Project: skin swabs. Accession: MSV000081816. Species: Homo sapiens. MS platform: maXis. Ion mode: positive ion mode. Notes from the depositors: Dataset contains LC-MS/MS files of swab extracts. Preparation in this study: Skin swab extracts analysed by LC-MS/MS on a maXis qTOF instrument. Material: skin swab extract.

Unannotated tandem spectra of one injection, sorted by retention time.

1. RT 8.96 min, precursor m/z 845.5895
208.1326[1] | 227.1988[4] |
368.7466[2] | 388.7608[2] |
455.8340[1] | 472.9605[1] |
611.4224[2] | 716.1403[2] |
808.0103[2] | 814.5541[1] |
841.6500[2] | 841.6830[3] |
843.6330[2] | 845.5974[100]

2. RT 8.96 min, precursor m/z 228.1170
149.1324[25] | 177.9498[18] |
186.9789[16] | 200.9529[15] |
205.0009[8] | 228.1190[100]

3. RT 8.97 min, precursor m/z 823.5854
116.0744[3] | 177.1122[4] |
227.1986[100] | 228.1172[4] |
228.2056[10] | 325.8802[4] |
330.8846[4] | 449.9578[5] |
604.8893[3] | 621.4083[6] |
654.2408[3] | 819.6246[5] |
821.5864[5] | 823.5936[56]

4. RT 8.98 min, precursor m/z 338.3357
97.1022[19] | 100.0743[13] |
109.0977[16] | 142.1199[20] |
149.1307[16] | 191.1711[17] |
222.0827[15] | 303.3149[21] |
321.3172[18] | 336.2249[18] |
338.3380[100]

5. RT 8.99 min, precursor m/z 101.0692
100.0743[23] | 101.0671[100]

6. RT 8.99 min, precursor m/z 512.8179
98.9847[48] | 228.1201[100] |
243.8117[50] | 258.2444[30] |
274.0260[59] | 290.7964[34] |
314.7873[50] | 356.2459[35] |
363.7679[34] | 403.2255[51] |
422.7770[35] | 467.8330[31] |
480.4173[38] | 489.8031[63]

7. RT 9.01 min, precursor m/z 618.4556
115.1106[74] | 116.1154[13] |
117.0889[99] | 118.0892[13] |
118.1076[11] | 173.1528[100] |
175.1322[54] | 175.1629[14] |
231.1972[11] | 233.1741[73] |
291.2150[16] | 329.2375[11] |
350.2603[13] | 407.2935[14]

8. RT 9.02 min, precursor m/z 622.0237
75.0375[15] | 115.0739[21] |
115.1092[57] | 116.1046[16] |
117.0905[100] | 118.0929[25] |
173.1513[60] | 174.1558[16] |
175.1317[73] | 176.1312[15] |
233.1740[30] | 291.2169[22] |
349.2556[17] | 622.0320[83]

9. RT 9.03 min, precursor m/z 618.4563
101.0945[13] | 115.0707[11] |
115.1085[88] | 116.1148[11] |
117.0894[100] | 118.0928[12] |
159.1374[10] | 173.1524[68] |
175.1319[52] | 231.1950[16] |
233.1717[44] | 234.1754[9] |
291.2126[19] | 349.2587[14]

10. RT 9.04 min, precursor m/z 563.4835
99.1148[22] | 127.1380[24] |
175.1335[24] | 195.1197[26] |
197.2242[41] | 255.2618[42] |
282.2776[100] | 310.3144[51] |
313.3057[52] | 433.2617[27] |
547.3423[22] | 561.3963[33] |
561.5114[22] | 561.5358[24]

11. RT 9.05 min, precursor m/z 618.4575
99.0786[7] | 101.0952[12] |
115.0738[5] | 115.1107[49] |
116.1124[8] | 117.0896[100] |
173.1516[66] | 175.1310[52] |
231.1931[9] | 232.1983[5] |
233.1714[42] | 234.1752[5] |
291.2148[21] | 349.2570[6]

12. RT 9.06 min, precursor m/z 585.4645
80.9479[3] | 173.1464[3] |
174.1114[5] | 177.1013[5] |
215.1304[3] | 223.0114[4] |
249.0986[3] | 279.2775[3] |
281.2884[3] | 283.3000[4] |
300.0234[4] | 343.9203[3] |
555.4304[3] | 585.4666[100]

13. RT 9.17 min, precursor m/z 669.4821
113.1397[4] | 228.1152[3] |
272.1960[4] | 292.2229[5] |
301.2188[8] | 349.1243[3] |
371.2322[4] | 456.2547[3] |
505.2262[4] | 517.6752[3] |
645.5868[5] | 649.6547[4] |
667.4921[4] | 669.4758[100]

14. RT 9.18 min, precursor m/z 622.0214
117.0916[60] | 173.1506[100] |
227.1979[70] | 228.1147[43] |
228.2032[41] | 230.1355[45] |
237.1218[65] | 255.9286[48] |
313.9266[50] | 331.9449[43] |
457.9845[85] | 505.3217[40] |
619.4271[52] | 620.4976[45]

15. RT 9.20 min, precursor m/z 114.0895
96.0778[20] | 114.0894[100]

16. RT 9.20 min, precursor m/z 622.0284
85.0960[15] | 100.0831[12] |
211.0977[12] | 227.1985[25] |
255.2649[13] | 314.3143[17] |
367.3468[11] | 450.9014[14] |
454.9228[11] | 455.9776[16] |
539.9974[22] | 619.4343[11] |
620.4979[15] | 622.0306[100]

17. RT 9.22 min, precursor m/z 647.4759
87.0387[26] | 115.1100[80] |
117.0888[91] | 118.0933[20] |
173.1514[100] | 174.1428[25] |
175.1297[66] | 176.1343[28] |
231.1984[14] | 233.1749[56] |
291.2160[37] | 349.2550[18] |
350.2559[14] | 644.5110[50]

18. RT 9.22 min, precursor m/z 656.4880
81.0290[23] | 115.1104[45] |
117.0888[54] | 159.1349[16] |
173.1525[100] | 174.1536[11] |
175.1344[17] | 214.1530[16] |
231.1926[55] | 233.1727[31] |
243.1738[16] | 272.1941[14] |
347.2750[17] | 429.2826[11]

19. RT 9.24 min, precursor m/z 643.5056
99.0788[5] | 101.0939[6] |
115.1109[22] | 115.1496[7] |
117.0884[38] | 173.1510[14] |
175.1290[14] | 233.1707[11] |
391.3190[4] | 407.3091[7] |
425.2970[5] | 640.4537[5] |
641.5012[9] | 643.5095[100]

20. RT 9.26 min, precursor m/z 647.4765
101.0954[11] | 115.0745[11] |
115.1098[80] | 117.0891[61] |
173.1098[8] | 173.1516[100] |
174.1569[11] | 175.1312[67] |
176.1362[10] | 231.1912[21] |
233.1716[36] | 291.2137[21] |
349.2555[12] | 644.5158[13]

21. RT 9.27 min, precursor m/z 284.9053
202.8651[22] | 213.8760[20] |
215.8857[100] | 217.8789[21] |
222.8733[30] | 230.8651[12] |
233.8987[16] | 235.8984[23] |
243.8802[86] | 261.8931[51] |
262.8867[17] | 263.8898[23] |
279.9069[17] | 280.0516[23]

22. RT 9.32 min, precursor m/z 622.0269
127.1455[10] | 188.0314[13] |
191.9077[12] | 227.1945[16] |
228.1183[11] | 281.2198[14] |
311.2574[12] | 355.2766[10] |
407.2068[10] | 415.9668[15] |
533.1918[14] | 540.0142[14] |
544.0159[10] | 622.0295[100]

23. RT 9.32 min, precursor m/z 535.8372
274.7989[28] | 275.9513[26] |
282.2804[100] | 283.2820[35] |
319.8052[31] | 336.7958[33] |
363.7882[41] | 397.7992[33] |
408.7834[52] | 453.7906[45] |
471.8034[43] | 489.8032[90] |
494.8263[37] | 512.8179[26]

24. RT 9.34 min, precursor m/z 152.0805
151.0782[100] | 152.0959[75] |
152.1199[39]

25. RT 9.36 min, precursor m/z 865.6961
145.1204[100] | 146.1316[11] |
175.1281[13] | 176.1371[11] |
217.1817[37] | 218.1806[9] |
233.1615[13] | 289.2286[31] |
290.2351[16] | 434.3494[13] |
505.4091[25] | 698.4761[9] |
699.5441[12] | 830.6580[11]

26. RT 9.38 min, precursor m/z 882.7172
115.0741[37] | 145.1198[100] |
211.0171[41] | 289.2373[35] |
426.3083[31] | 433.2924[37] |
699.5045[32] | 717.6158[34] |
783.5352[42] | 783.6296[31] |
827.6088[40] | 856.5989[41] |
866.6985[41] | 877.8976[34]

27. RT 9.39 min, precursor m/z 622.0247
208.9603[9] | 227.2328[9] |
248.1811[9] | 254.9216[13] |
352.6530[9] | 371.9683[8] |
373.9628[10] | 391.9740[8] |
401.1624[11] | 488.0437[10] |
512.8141[8] | 579.0322[9] |
602.0141[14] | 622.0324[100]

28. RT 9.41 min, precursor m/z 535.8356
87.0746[18] | 246.0362[17] |
246.8034[19] | 281.2946[35] |
282.2767[22] | 318.7933[56] |
363.8113[32] | 381.7901[17] |
408.7841[30] | 451.7911[18] |
469.8023[23] | 471.7953[67] |
489.8058[100] | 512.8198[47]

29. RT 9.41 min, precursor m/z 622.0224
168.0074[56] | 211.2064[57] |
229.9139[76] | 247.9350[100] |
287.0665[61] | 287.9407[61] |
329.9252[78] | 356.2716[53] |
395.2025[65] | 437.3061[53] |
452.1697[61] | 468.2060[98] |
519.9958[68] | 605.4861[54]

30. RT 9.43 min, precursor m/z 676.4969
101.0951[14] | 115.1103[66] |
117.0888[100] | 173.1161[12] |
173.1512[98] | 174.1581[10] |
175.1306[90] | 231.1916[10] |
232.1968[11] | 233.1730[70] |
291.2142[24] | 349.2630[16] |
407.2979[20] | 465.3463[9]

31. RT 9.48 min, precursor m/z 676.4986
99.0767[16] | 115.0715[9] |
115.1106[42] | 116.1135[9] |
117.0881[68] | 118.0950[12] |
159.1358[9] | 173.1518[100] |
175.1317[62] | 231.1934[18] |
233.1735[36] | 291.2130[25] |
349.2558[10] | 407.3038[11]

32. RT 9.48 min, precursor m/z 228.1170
145.9487[17] | 163.9584[6] |
165.9673[23] | 167.0576[4] |
169.0971[19] | 182.9578[12] |
186.9822[20] | 200.9690[28] |
202.9911[19] | 211.0604[18] |
212.1228[23] | 213.1555[27] |
228.1155[100]

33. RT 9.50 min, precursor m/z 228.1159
101.9605[11] | 163.9624[7] |
177.1221[6] | 228.1181[100]

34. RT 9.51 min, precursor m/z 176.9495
108.0478[22] | 126.9671[26] |
135.9258[100] | 149.1100[26] |
153.9352[24] | 155.9255[12] |
167.9233[5] | 171.9447[14]

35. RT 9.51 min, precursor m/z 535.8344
246.8247[20] | 262.8546[27] |
274.8053[41] | 282.2759[67] |
290.8028[21] | 318.7927[35] |
363.7875[39] | 408.7883[41] |
453.7788[24] | 471.7859[41] |
487.8182[23] | 489.8013[100] |
490.8127[23] | 512.8135[28]

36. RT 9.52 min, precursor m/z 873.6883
128.1513[5] | 336.1020[4] |
435.9914[5] | 552.8478[5] |
638.1144[4] | 698.9915[4] |
703.5389[5] | 717.4725[4] |
729.6590[4] | 786.1636[5] |
845.8206[4] | 871.1292[4] |
871.2328[5] | 873.6945[100]

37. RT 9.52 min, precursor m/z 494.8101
224.1049[28] | 258.8577[30] |
262.8581[29] | 274.7947[86] |
331.8456[30] | 408.7864[88] |
415.0661[27] | 418.8204[27] |
451.7895[33] | 465.7652[31] |
471.7971[60] | 475.3778[37] |
489.8006[100] | 490.8062[37]

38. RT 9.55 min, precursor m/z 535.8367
98.9841[25] | 274.7976[50] |
281.2931[31] | 282.2784[66] |
318.7837[59] | 319.8002[24] |
371.1115[27] | 406.7822[29] |
408.7892[54] | 426.7862[31] |
451.7861[28] | 471.7946[32] |
471.9800[24] | 489.8068[100]

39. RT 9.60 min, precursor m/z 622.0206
139.9245[14] | 166.0816[14] |
173.9978[15] | 210.2367[16] |
289.1711[13] | 339.2876[14] |
372.9562[14] | 477.9822[14] |
490.0694[13] | 508.0043[14] |
540.0057[13] | 597.9803[15] |
619.4374[19] | 622.0242[100]

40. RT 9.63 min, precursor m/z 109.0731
109.0755[100]

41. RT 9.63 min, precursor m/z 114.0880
111.5099[100]

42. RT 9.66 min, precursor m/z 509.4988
99.1114[14] | 197.1105[13] |
219.8797[12] | 220.8730[14] |
243.1967[15] | 254.2450[65] |
255.2583[14] | 259.8523[14] |
282.2772[77] | 299.3098[34] |
300.3113[12] | 310.3047[29] |
489.7949[13] | 509.5052[100]

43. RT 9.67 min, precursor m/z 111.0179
110.0682[70] | 110.9099[22] |
111.0219[23] | 111.0504[100]

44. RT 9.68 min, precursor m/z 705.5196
115.0803[6] | 115.1099[65] |
117.0885[43] | 159.1362[8] |
173.1526[100] | 175.1324[52] |
231.1924[19] | 233.1730[35] |
234.1784[9] | 291.2130[12] |
302.2030[7] | 349.2535[13] |
465.3473[9] | 699.4918[7]

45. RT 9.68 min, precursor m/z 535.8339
172.8569[13] | 274.7997[26] |
282.2757[37] | 283.2785[13] |
299.3059[25] | 318.7923[35] |
407.7876[11] | 408.7834[22] |
426.7911[19] | 453.7825[35] |
471.7925[53] | 489.8087[100] |
512.8219[16] | 533.4991[10]

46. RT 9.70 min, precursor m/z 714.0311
115.1107[65] | 117.0875[22] |
173.1521[100] | 174.1569[14] |
214.1546[14] | 231.1930[23] |
233.1730[17] | 269.7154[9] |
272.1913[9] | 291.2191[12] |
301.2193[8] | 330.2381[10] |
405.3216[9] | 429.2805[11]

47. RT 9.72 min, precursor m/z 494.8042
87.0420[47] | 173.1500[89] |
199.8094[43] | 203.0899[55] |
229.7992[41] | 272.1940[38] |
274.8011[38] | 318.1807[44] |
318.7896[73] | 363.7870[41] |
368.1991[55] | 408.7897[57] |
489.7957[100] | 490.8015[78]

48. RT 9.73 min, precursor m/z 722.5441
81.0279[27] | 173.1509[100] |
228.1168[30] | 231.1962[35] |
233.1772[35] | 233.2098[23] |
241.2023[25] | 243.1759[46] |
289.2293[22] | 311.2102[22] |
331.2079[24] | 358.2984[24] |
387.2648[33] | 719.5110[29]

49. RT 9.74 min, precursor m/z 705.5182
101.0977[17] | 115.1100[100] |
116.1162[18] | 117.0877[89] |
157.1201[17] | 159.1344[27] |
173.1496[91] | 175.1260[38] |
231.1947[25] | 233.1729[60] |
293.2281[16] | 407.2929[29] |
465.3422[30] | 523.4065[18]

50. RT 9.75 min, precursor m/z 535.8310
273.7914[20] | 274.8008[28] |
282.2753[97] | 289.7851[23] |
316.7884[21] | 318.7905[34] |
363.7850[45] | 408.7782[21] |
451.7882[24] | 453.7878[28] |
471.7900[76] | 487.7950[24] |
489.8053[100] | 512.8211[34]

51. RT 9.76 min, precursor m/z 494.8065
148.0811[24] | 274.7969[51] |
316.8007[29] | 318.7875[100] |
330.8091[24] | 336.8020[29] |
392.4047[25] | 409.7844[29] |
468.9869[27] | 471.7985[59] |
487.7992[36] | 489.8075[52] |
490.8063[24] | 491.8055[29]

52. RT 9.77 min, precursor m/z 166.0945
124.0879[39] | 125.0679[30] |
126.0705[18] | 149.9376[12] |
166.0952[100]

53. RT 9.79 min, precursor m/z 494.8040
98.9802[43] | 216.8672[73] |
217.8042[35] | 225.0668[38] |
229.7990[66] | 246.8070[34] |
274.8038[34] | 318.7899[98] |
381.7984[48] | 408.7901[51] |
426.8092[56] | 451.8427[37] |
471.7996[49] | 489.8099[100]

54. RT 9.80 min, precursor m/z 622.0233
222.0934[12] | 235.2076[12] |
252.9378[14] | 255.0348[12] |
268.9214[14] | 397.3185[12] |
409.9993[13] | 452.9896[12] |
465.2296[14] | 487.3263[12] |
534.9540[15] | 540.0072[12] |
581.1591[15] | 622.0254[100]

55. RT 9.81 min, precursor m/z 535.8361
172.8613[49] | 274.8036[45] |
282.2761[57] | 318.7855[35] |
363.7826[31] | 424.7937[28] |
453.7831[38] | 467.7988[29] |
469.7975[22] | 471.7939[68] |
489.8019[100] | 490.8109[40] |
494.8138[36] | 512.8311[33]

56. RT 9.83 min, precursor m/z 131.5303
82.0509[35] | 86.0577[27] |
87.0882[12] | 101.0082[59] |
105.9259[25] | 111.0149[67] |
116.9665[41] | 118.9662[39] |
121.9651[100] | 124.9592[38]

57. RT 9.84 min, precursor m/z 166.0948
123.0902[22] | 124.0866[21] |
125.0699[12] | 125.0791[17] |
139.0961[13] | 139.9826[13] |
148.0838[15] | 150.0091[9] |
166.0948[100]

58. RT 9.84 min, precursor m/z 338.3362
114.0914[23] | 128.1071[22] |
158.9613[29] | 189.0081[27] |
251.0993[18] | 254.8497[21] |
263.2039[28] | 280.0660[27] |
281.1329[45] | 298.0804[21] |
318.8983[19] | 321.2733[14] |
336.1918[25] | 338.3333[100]

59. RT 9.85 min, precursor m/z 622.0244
117.0898[100] | 191.8918[56] |
231.9335[57] | 240.9379[82] |
270.9807[79] | 310.3022[55] |
312.0033[59] | 331.0806[54] |
345.9645[78] | 434.8050[50] |
457.2114[59] | 457.5399[97] |
476.9785[53] | 619.4265[67]

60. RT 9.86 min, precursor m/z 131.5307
89.0007[85] | 100.0164[76] |
111.0178[99] | 112.0173[100] |
115.9596[95] | 116.9663[40] |
121.0184[92] | 121.9623[55] |
124.9639[95]

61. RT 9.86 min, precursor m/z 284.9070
166.0866[30] | 195.8696[39] |
212.8853[34] | 215.8831[56] |
221.8697[40] | 228.1207[57] |
230.8719[28] | 233.8977[46] |
242.9805[26] | 243.8828[100] |
244.1490[27] | 261.8947[43] |
261.9757[27] | 263.8894[29]

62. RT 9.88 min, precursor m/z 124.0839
84.0409[1] | 124.0850[100]

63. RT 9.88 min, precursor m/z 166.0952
84.0842[15] | 103.0542[22] |
120.9705[25] | 124.0211[15] |
124.0832[100] | 125.0730[46] |
148.0521[17]

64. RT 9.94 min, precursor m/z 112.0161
83.0578[100] | 99.5113[21]

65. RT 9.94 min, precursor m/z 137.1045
93.9717[14] | 109.0733[16] |
137.1047[100]

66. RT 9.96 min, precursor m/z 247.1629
106.0854[3] | 118.0851[3] |
123.8664[5] | 124.0849[100] |
125.0872[2] | 131.9561[2] |
147.0496[3] | 148.0871[5] |
189.1081[3] | 190.0975[2] |
200.1160[3] | 204.1821[2] |
206.1367[11] | 247.1644[20]

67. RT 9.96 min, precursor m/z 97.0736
86.0053[16] | 97.0741[100]

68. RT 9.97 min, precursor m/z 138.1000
98.0637[37] | 98.0924[8] |
99.9466[43] | 102.9444[18] |
113.9621[20] | 115.9597[21] |
116.9725[76] | 121.0331[25] |
138.1002[100]

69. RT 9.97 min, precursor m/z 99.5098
78.0002[15] | 79.9967[18] |
82.9969[23] | 83.9955[34] |
84.9949[13] | 87.0027[65] |
88.0032[78] | 89.0004[76] |
90.0069[13] | 91.0049[19] |
93.0013[28] | 96.0075[13] |
97.0083[100] | 98.0064[30]

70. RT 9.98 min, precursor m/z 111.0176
77.9971[5] | 78.9973[6] |
83.9962[7] | 87.0013[11] |
88.0030[29] | 91.0058[6] |
97.0082[17] | 98.0055[15] |
98.9584[5] | 99.0126[13] |
100.0110[42] | 100.9554[11] |
109.0170[15] | 111.0183[100]

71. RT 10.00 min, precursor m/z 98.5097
77.9949[14] | 81.9382[4] |
85.9399[3] | 87.0016[100] |
87.0579[1] | 88.0019[14] |
90.0047[5] | 96.0075[21]

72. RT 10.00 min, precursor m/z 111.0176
77.9969[21] | 78.9996[8] |
82.9945[7] | 87.0017[44] |
88.0010[14] | 89.0027[6] |
90.0060[9] | 96.0102[5] |
97.0079[17] | 99.0109[54] |
100.0111[21] | 106.0148[7] |
109.0150[11] | 111.0187[100]

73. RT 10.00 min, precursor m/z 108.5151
76.9983[25] | 77.9985[77] |
79.9389[42] | 82.9921[35] |
85.9407[26] | 86.0042[67] |
87.0011[100] | 89.0131[37] |
89.9395[21] | 97.9506[36] |
98.0095[37] | 99.0598[17] |
100.9338[28] | 100.9438[30]

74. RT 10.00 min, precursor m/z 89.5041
77.9959[27] | 82.9935[9] |
86.0024[4] | 87.0029[100]
